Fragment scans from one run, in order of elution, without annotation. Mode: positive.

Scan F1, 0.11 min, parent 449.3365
(449.3420;100)
(388.9449;2)
(345.1060;2)
(344.9854;5)
(171.1490;5)
(59.0618;51)

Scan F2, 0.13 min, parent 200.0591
(159.0277;12)
(158.9909;8)
(139.9966;23)
(98.9728;100)
(54.9867;6)

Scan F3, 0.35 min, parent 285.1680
(267.1091;14)
(243.1119;7)
(239.1096;7)
(225.0960;12)
(197.1045;7)
(184.0925;6)
(179.0347;100)
(177.0373;68)
(155.0255;9)
(142.0812;9)
(90.0600;6)
(88.0616;25)
(73.0320;8)
(71.0360;32)

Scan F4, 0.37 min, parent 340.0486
(286.7668;14)
(266.7596;13)
(258.0871;11)
(258.0212;11)
(242.0777;100)
(241.9991;18)
(239.1208;12)
(208.0054;11)
(194.0953;15)
(183.0049;22)
(176.0621;27)
(176.0078;90)
(114.8933;22)
(112.8939;16)

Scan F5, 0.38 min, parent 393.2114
(393.2057;52)
(294.9273;4)
(294.8738;100)
(292.8751;14)
(212.9698;9)
(136.9399;13)
(114.8929;58)
(112.8947;24)

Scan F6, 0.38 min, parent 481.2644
(398.9219;16)
(382.9486;21)
(316.9208;90)
(300.9469;76)
(284.9737;8)
(234.9169;21)
(218.9429;78)
(202.9696;7)
(136.9398;100)

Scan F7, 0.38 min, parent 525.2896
(525.2823;100)
(442.9186;6)
(442.8959;9)
(426.9302;5)
(294.8762;5)
(292.8759;8)
(284.9771;7)
(278.8981;21)
(270.8251;5)
(268.8312;5)
(262.9276;6)
(136.9385;4)
(114.8930;13)
(112.8960;7)

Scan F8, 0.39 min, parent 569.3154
(569.3077;100)
(486.9990;9)
(471.0488;6)
(471.0148;16)
(389.0139;14)
(307.0162;45)
(306.9165;6)
(296.8757;7)
(294.8695;7)
(292.8755;8)
(291.0360;7)
(166.9505;7)
(136.9382;8)
(112.8945;8)

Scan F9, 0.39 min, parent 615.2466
(615.2474;100)
(597.2324;24)
(516.8675;22)
(334.8957;10)
(318.9201;16)
(315.1261;12)
(294.8735;14)
(292.8756;17)
(236.9136;10)
(234.9158;10)
(218.9394;10)
(138.9381;13)
(136.9397;11)
(112.8949;11)

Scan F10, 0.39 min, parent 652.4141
(652.4055;15)
(554.8581;79)
(554.6994;19)
(472.8609;43)
(456.8822;31)
(456.7221;18)
(358.7387;16)
(316.9162;16)
(308.8503;19)
(292.8755;100)
(234.9162;15)
(218.9447;15)
(136.9389;20)
(112.8956;33)

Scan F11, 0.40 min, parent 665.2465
(665.2556;100)
(605.2186;23)
(566.9267;24)
(566.7543;27)
(332.8914;29)
(316.9197;38)
(308.8487;27)
(302.9439;21)
(294.8759;26)
(292.8717;44)
(234.9178;29)
(218.9408;25)
(136.9384;45)
(112.8967;28)

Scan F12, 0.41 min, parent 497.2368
(497.2359;100)
(414.8954;4)
(398.9241;22)
(332.8954;15)
(316.9211;61)
(300.9468;19)
(234.9166;28)
(218.9429;42)
(136.9398;54)

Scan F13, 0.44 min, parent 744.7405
(744.7417;100)
(646.7693;26)
(564.9209;22)
(564.7601;28)
(548.7863;23)
(480.9170;13)
(466.7824;24)
(450.8024;12)
(316.9221;15)
(308.8453;15)
(300.9456;13)
(294.8710;26)
(292.8727;24)
(136.9383;12)

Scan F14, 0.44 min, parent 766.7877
(766.7897;100)
(668.8102;29)
(586.9548;7)
(586.8080;34)
(570.8327;37)
(488.8314;29)
(472.8583;25)
(390.8524;8)
(332.8979;8)
(316.9223;15)
(308.8481;15)
(292.8749;44)
(234.9176;9)
(136.9377;7)

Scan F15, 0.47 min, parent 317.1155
(317.1153;81)
(234.9169;24)
(218.9432;56)
(136.9398;100)

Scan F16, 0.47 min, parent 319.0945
(274.9091;23)
(236.9159;27)
(234.9147;7)
(233.0321;8)
(221.0313;9)
(220.9406;54)
(220.9058;7)
(218.9429;28)
(176.8764;5)
(138.9377;100)
(136.9398;68)
(122.9278;4)
(112.8947;4)
(94.9296;12)

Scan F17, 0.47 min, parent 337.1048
(337.1041;100)
(301.2213;2)
(292.9095;2)
(255.1320;2)
(255.1009;3)
(238.9121;5)
(236.9115;4)
(194.9046;2)
(178.8755;2)
(176.8742;3)
(138.9366;6)
(136.9400;2)
(112.8936;2)
(59.0625;3)

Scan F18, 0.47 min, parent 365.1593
(305.1028;5)
(283.0493;100)
(267.0875;17)

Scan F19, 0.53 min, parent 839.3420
(839.3376;14)
(453.1658;100)
(425.1352;53)

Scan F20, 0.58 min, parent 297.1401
(280.1660;30)
(279.2323;23)
(279.2073;10)
(279.1468;9)
(279.1250;18)
(206.0884;30)
(205.0839;12)
(150.0258;86)
(149.0225;100)
(133.0642;92)
(129.0539;5)
(123.1197;6)
(105.0706;13)
(95.0875;5)

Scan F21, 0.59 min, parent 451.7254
(435.3215;8)
(434.3377;70)
(434.3212;40)
(434.2208;8)
(433.3140;4)
(416.3184;100)
(416.2862;8)
(415.3222;8)
(415.3020;41)
(405.3398;12)
(387.3181;35)
(341.2844;35)
(323.2931;18)
(295.2353;7)

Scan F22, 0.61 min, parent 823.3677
(823.3647;43)
(453.1686;5)
(437.1933;100)
(409.1619;25)

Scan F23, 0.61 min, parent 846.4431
(846.4418;23)
(432.2375;56)
(415.2110;100)
(281.1384;10)
(135.0800;4)
(119.0855;13)

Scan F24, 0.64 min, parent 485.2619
(485.2651;100)
(468.3676;3)
(468.3476;2)
(432.3279;1)
(431.3527;2)
(425.1402;2)
(283.1808;1)
(71.0621;31)

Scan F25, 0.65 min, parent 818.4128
(818.4111;49)
(432.2389;61)
(415.2123;100)
(404.2084;15)
(387.1832;30)
(281.1360;5)
(119.0848;9)

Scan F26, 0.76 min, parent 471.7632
(454.3479;48)
(454.3148;20)
(454.2802;31)
(453.3526;41)
(436.3584;100)
(435.3418;20)
(418.3466;98)
(400.3178;57)
(390.3403;47)
(328.2196;17)
(328.2023;69)
(102.0929;61)
(59.0619;18)
(57.0745;14)

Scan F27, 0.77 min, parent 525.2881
(525.2893;100)
(508.3789;13)
(508.2274;7)
(490.3524;8)
(472.3571;7)
(452.1709;89)
(451.1654;23)
(434.1671;7)
(415.2101;6)
(396.1105;8)
(388.2029;10)
(377.1057;5)
(332.1383;9)
(111.0922;32)

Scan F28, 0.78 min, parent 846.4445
(846.4418;16)
(432.2382;31)
(415.2117;100)
(281.1385;8)
(119.0859;9)

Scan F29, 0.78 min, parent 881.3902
(881.3906;26)
(467.1834;100)
(453.1664;31)

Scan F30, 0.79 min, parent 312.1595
(312.1605;100)
(295.2281;32)
(295.1873;4)
(277.2149;23)
(235.2008;5)
(227.0700;61)
(217.1948;7)
(199.0725;11)
(197.0565;11)
(169.0637;43)
(141.0685;30)
(131.0470;4)
(115.0552;5)
(112.0752;10)

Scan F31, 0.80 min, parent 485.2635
(468.3699;15)
(468.1472;6)
(467.3666;23)
(467.3247;5)
(450.3615;22)
(432.3490;10)
(431.3507;7)
(425.1573;7)
(414.3450;14)
(404.3556;8)
(291.2296;5)
(279.2366;5)
(88.1134;12)
(71.0619;100)

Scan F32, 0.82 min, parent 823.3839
(823.3766;70)
(455.1670;11)
(454.1719;6)
(453.1672;10)
(437.1939;100)
(409.1675;37)

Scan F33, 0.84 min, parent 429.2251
(411.3212;7)
(411.2905;6)
(385.2457;5)
(369.1832;100)
(313.1189;87)
(257.0539;9)
(149.0946;8)
(133.1000;39)
(119.0851;49)
(83.0481;5)
(59.0629;12)

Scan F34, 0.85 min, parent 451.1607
(451.1548;100)
(434.1774;9)
(433.1556;5)
(415.3204;2)
(395.1013;14)
(391.1705;2)
(387.1927;7)
(377.0943;5)
(339.0324;2)
(337.1133;1)
(331.1289;9)
(175.0130;2)
(165.0353;1)
(119.0850;3)

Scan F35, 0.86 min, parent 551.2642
(551.2630;63)
(534.3814;5)
(491.1238;47)
(453.1689;100)

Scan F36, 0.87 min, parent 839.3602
(839.3535;43)
(455.1690;32)
(454.1677;16)
(453.1678;76)
(425.1417;100)
(424.1626;12)
(423.1537;7)

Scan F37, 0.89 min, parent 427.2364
(427.2314;100)
(410.3247;2)
(409.3238;2)
(391.3216;3)
(363.3281;1)
(284.1791;1)
(119.0852;2)
(59.0624;20)

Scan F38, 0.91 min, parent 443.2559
(443.2524;100)
(425.3630;2)
(407.3487;3)
(389.3381;8)
(147.1158;3)
(119.0848;4)
(59.0626;26)

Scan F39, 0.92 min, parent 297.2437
(297.2448;40)
(280.1643;48)
(279.2291;26)
(279.2004;4)
(265.2117;5)
(261.2206;7)
(206.0889;32)
(205.0886;9)
(150.0268;95)
(149.0240;100)
(121.0317;4)

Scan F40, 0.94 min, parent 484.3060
(484.3051;100)
(467.3742;37)
(449.3633;32)
(431.3510;40)
(421.3540;2)
(413.3404;22)
(403.3595;23)
(395.3289;2)
(389.3432;8)
(371.3269;3)
(327.2102;2)
(279.2298;2)
(273.2568;2)
(88.1131;34)

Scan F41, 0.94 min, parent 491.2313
(491.2329;100)
(473.3658;12)
(455.3489;8)
(449.1499;2)
(432.2156;5)
(431.3437;2)
(431.2350;2)
(430.9891;2)
(409.2519;2)
(403.3600;6)
(377.2708;2)
(331.2541;2)
(317.2416;1)
(59.0624;15)

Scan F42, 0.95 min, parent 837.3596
(837.3675;41)
(495.2199;28)
(453.1678;100)
(437.1920;4)
(423.1563;72)
(422.1974;4)

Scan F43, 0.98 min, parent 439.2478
(439.2489;100)
(421.3414;17)
(403.3320;18)
(398.1057;6)
(386.3187;5)
(385.3222;5)
(361.3045;4)
(319.1542;5)
(305.1708;6)
(263.1310;6)
(261.1108;46)
(133.0652;14)
(119.0857;98)
(111.0442;4)

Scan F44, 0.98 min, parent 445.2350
(445.2364;100)
(428.3561;2)
(428.2164;12)
(427.3635;1)
(392.3310;1)
(386.2553;1)
(364.3220;2)
(333.1055;2)
(265.1499;1)
(202.9614;1)
(119.0841;3)
(103.1327;2)
(102.1285;2)
(59.0623;20)

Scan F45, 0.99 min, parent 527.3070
(527.3110;100)
(510.4153;5)
(510.3846;9)
(509.4247;3)
(509.3933;3)
(492.3869;10)
(474.3762;9)
(471.1324;41)
(469.3108;3)
(456.3616;2)
(438.3368;3)
(371.2393;4)
(71.0623;10)
(59.0643;4)

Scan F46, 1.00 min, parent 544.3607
(527.3884;7)
(527.2069;5)
(526.3234;14)
(526.3037;5)
(503.3097;5)
(491.3949;5)
(488.1105;5)
(457.2881;9)
(439.2524;5)
(186.0779;8)
(185.0760;13)
(184.0734;47)
(104.1082;5)
(88.1131;100)

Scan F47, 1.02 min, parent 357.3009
(341.0906;11)
(340.3565;5)
(340.2504;5)
(340.1876;34)
(340.1669;21)
(339.2969;20)
(296.9563;5)
(284.1159;8)
(283.1095;9)
(239.1340;12)
(235.1511;7)
(228.0537;11)
(227.0463;5)
(59.0625;100)

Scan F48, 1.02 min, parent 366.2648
(366.2651;36)
(265.1457;4)
(88.1132;100)

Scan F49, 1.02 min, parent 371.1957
(371.1982;100)
(315.1346;9)
(268.2643;35)
(221.1534;4)
(203.1479;4)
(185.1317;6)
(175.0167;5)
(159.1162;4)
(157.1022;4)
(59.0629;93)

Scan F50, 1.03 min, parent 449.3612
(431.3542;98)
(431.3429;18)
(431.3134;28)
(414.3005;33)
(413.3457;97)
(403.3518;59)
(393.1014;32)
(393.0800;100)
(389.3278;21)
(351.1093;27)
(337.0244;96)
(315.0882;25)
(133.0645;42)
(59.0649;26)

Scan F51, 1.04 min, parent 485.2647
(485.2701;100)
(468.3703;56)
(450.3746;39)
(449.3711;6)
(432.3562;46)
(422.3696;8)
(414.3452;32)
(404.3625;42)
(390.3507;7)
(386.3592;5)
(372.3268;5)
(88.1132;10)
(71.0622;15)
(59.0631;5)

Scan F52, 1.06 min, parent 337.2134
(337.2115;100)
(279.0937;4)
(187.1077;2)
(159.1151;2)
(133.0648;5)
(59.0623;49)

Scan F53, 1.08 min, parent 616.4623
(616.4644;100)
(599.4355;20)
(558.1644;3)
(557.1632;63)
(556.2693;4)
(498.1512;8)
(498.1307;3)
(459.2778;7)
(336.1167;3)
(133.0870;4)
(89.0607;3)

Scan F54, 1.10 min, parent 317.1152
(317.1147;100)
(300.2613;19)
(299.2657;2)
(282.2506;34)
(264.2409;5)
(256.9603;4)
(254.2534;2)
(246.2301;3)
(236.2444;3)
(196.9520;1)

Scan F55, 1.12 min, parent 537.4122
(537.4147;100)
(520.4094;18)
(520.2336;34)
(519.3959;55)
(502.3966;53)
(501.3993;36)
(484.3748;7)
(483.3706;10)
(466.3787;18)
(465.3729;11)
(450.1604;11)
(389.3436;9)
(379.2861;8)
(278.2148;7)

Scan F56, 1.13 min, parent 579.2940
(579.2993;46)
(521.3395;17)
(520.3671;5)
(301.1411;100)
(184.0727;6)

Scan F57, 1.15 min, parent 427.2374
(427.2391;100)
(409.3049;8)
(395.1722;3)
(391.3229;3)
(367.2198;3)
(324.3295;3)
(260.1449;2)
(133.0629;3)
(119.0844;7)
(101.0696;1)
(88.1146;2)
(59.0622;17)

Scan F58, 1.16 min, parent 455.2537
(455.2512;100)
(419.3424;3)
(401.3440;3)
(391.3649;2)
(391.3521;2)
(337.2072;2)
(59.0626;39)

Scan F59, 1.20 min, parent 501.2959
(501.2974;100)
(499.6973;2)
(419.1927;2)
(59.0629;19)

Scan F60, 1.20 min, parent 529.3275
(529.3299;100)
(516.2973;2)
(512.4094;13)
(494.4016;12)
(476.3781;3)
(470.2133;4)
(469.1649;1)
(458.3681;3)
(456.3022;2)
(456.2794;1)
(440.3566;2)
(430.3684;1)
(133.0882;1)
(59.0633;7)

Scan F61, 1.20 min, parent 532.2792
(532.2823;100)
(515.3560;1)
(473.2085;14)
(104.1072;4)

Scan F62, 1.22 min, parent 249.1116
(249.1120;52)
(231.1030;6)
(166.1408;4)
(133.0642;100)
(105.0705;15)

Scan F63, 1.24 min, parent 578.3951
(578.3956;15)
(520.3408;100)
(502.3296;7)
(184.0731;14)

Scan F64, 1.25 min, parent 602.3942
(602.3922;16)
(544.3416;100)
(526.3289;6)
(184.0730;11)

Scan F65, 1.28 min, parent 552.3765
(552.3746;18)
(517.3918;4)
(494.3254;100)
(476.3145;5)
(184.0729;9)

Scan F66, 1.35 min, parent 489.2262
(489.2278;100)
(472.4073;4)
(472.2849;12)
(471.3520;5)
(454.4090;4)
(436.3752;3)
(418.3865;4)
(416.2410;5)
(416.2129;4)
(416.2001;4)
(335.1759;2)
(119.0841;6)
(105.0728;3)
(59.0629;21)

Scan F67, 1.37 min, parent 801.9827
(801.9854;39)
(566.3248;5)
(542.3209;100)
(520.3450;5)
(518.3256;6)
(483.2498;20)

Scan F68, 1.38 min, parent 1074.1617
(1074.1554;100)
(1063.6592;9)
(1062.6635;32)
(1061.6971;9)
(1061.6552;26)
(1038.6595;5)
(1015.6996;5)
(567.3250;9)
(566.3197;12)
(558.2875;4)
(543.3264;22)
(542.3221;57)
(534.3040;5)
(520.3385;11)

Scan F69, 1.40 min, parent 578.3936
(578.3950;16)
(520.3412;100)
(502.3301;7)
(184.0729;11)

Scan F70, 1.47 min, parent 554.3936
(554.3942;18)
(496.3413;100)
(478.3303;5)
(184.0734;35)

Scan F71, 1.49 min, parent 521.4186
(521.4131;18)
(503.4083;10)
(503.3332;67)
(462.2566;8)
(185.0762;30)
(184.0732;100)
(124.9996;6)
(105.1105;7)
(104.1065;21)

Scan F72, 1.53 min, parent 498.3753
(496.7634;5)
(480.3369;58)
(315.2800;5)
(186.0777;38)
(185.0764;51)
(184.0733;100)
(124.9995;6)
(105.1104;7)
(104.1074;18)
(86.0972;4)

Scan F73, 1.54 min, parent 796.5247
(796.5192;51)
(766.4929;25)
(519.3152;12)
(518.3242;100)
(497.3308;4)
(496.3524;4)
(460.2498;5)
(459.2487;12)

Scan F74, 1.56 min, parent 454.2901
(454.2932;79)
(436.2853;11)
(313.2747;100)
(282.2800;4)

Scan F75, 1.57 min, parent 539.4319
(539.4314;46)
(522.4208;19)
(521.4233;100)
(504.4130;15)
(503.4118;34)
(485.3977;5)
(467.3865;5)
(393.3748;4)
(391.3566;10)
(379.2919;4)

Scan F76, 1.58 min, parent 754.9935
(754.9910;61)
(518.3231;100)
(496.3403;82)
(478.3286;8)
(459.2505;17)
(184.0714;7)
(104.1062;5)

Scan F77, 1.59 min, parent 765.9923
(765.9916;27)
(518.3242;100)
(459.2501;19)

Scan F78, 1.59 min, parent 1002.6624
(1002.6627;100)
(992.6847;1)
(991.6786;22)
(754.9865;1)
(534.2958;2)
(518.3234;3)
(496.3422;5)

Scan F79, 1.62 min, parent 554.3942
(554.3940;14)
(496.3404;100)
(478.3299;9)
(184.0730;13)

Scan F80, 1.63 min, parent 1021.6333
(1013.6594;55)
(534.2975;100)
(519.3207;5)
(518.3231;34)
(496.3449;7)
(475.2258;5)
(459.2494;4)

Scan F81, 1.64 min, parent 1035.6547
(1035.6566;100)
(1015.6571;1)
(1014.6585;3)
(1013.6763;3)
(992.6594;1)
(787.9928;1)
(560.3129;1)
(535.2966;1)
(534.3176;1)
(534.2934;3)
(519.3254;3)
(518.3242;5)
(497.3438;12)
(496.3410;17)

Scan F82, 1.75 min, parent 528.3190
(511.4046;6)
(510.3041;7)
(504.3449;9)
(498.7926;4)
(478.3290;8)
(469.2920;100)
(425.2632;10)
(387.2909;14)
(339.2879;10)
(104.1075;19)

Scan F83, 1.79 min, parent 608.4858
(608.4933;74)
(591.4667;92)
(573.4546;100)
(555.4416;33)
(550.3470;10)
(548.3036;7)
(545.4570;7)
(537.4447;10)
(523.3599;23)
(522.3630;17)
(279.2342;30)
(277.2209;11)
(184.0733;23)
(104.1071;8)

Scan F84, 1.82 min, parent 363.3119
(363.3148;94)
(346.0141;27)
(328.2642;10)
(310.2439;13)
(304.2093;6)
(303.2168;90)
(303.1935;6)
(281.1820;25)
(251.0492;100)
(242.9974;8)
(195.1243;59)
(177.1112;7)
(133.0823;8)
(89.0604;16)

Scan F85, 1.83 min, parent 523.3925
(521.6994;6)
(505.3510;73)
(340.2925;8)
(185.0761;34)
(184.0734;100)
(124.9997;6)
(105.1102;7)
(104.1073;25)

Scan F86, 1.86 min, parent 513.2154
(513.2168;39)
(496.4090;9)
(478.3988;7)
(457.1512;100)
(186.0782;5)
(184.0718;5)

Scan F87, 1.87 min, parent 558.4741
(541.4467;50)
(523.4359;59)
(505.4270;23)
(469.4032;6)
(317.2687;79)
(299.2576;27)
(281.2477;100)
(263.2369;14)
(261.2045;5)
(245.2285;9)
(225.1832;10)
(207.1731;11)
(189.1627;7)

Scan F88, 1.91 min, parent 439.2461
(439.2491;50)
(379.2168;27)
(320.2000;4)
(319.1952;100)
(135.0791;4)

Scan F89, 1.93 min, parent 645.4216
(645.4175;100)
(628.4653;2)
(627.4403;6)
(627.3937;3)
(613.4550;27)
(609.3108;10)
(586.3342;3)
(586.2796;3)
(585.4115;4)
(585.3760;3)
(585.2886;10)
(560.3181;4)
(544.3422;3)
(304.2164;3)

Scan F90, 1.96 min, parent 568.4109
(568.4117;16)
(510.3577;100)
(492.3445;7)
(184.0728;10)

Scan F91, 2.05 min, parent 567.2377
(567.2410;100)
(550.4723;3)
(549.4700;1)
(549.4396;5)
(532.4450;2)
(531.4354;1)
(526.2476;2)
(514.3893;1)
(509.3799;16)
(508.3777;3)
(507.3615;1)
(507.3229;3)
(403.2808;2)
(59.0620;13)

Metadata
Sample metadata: run type: pooled QC; method: reversed-phase LC-MS positive mode QTOF
Dataset: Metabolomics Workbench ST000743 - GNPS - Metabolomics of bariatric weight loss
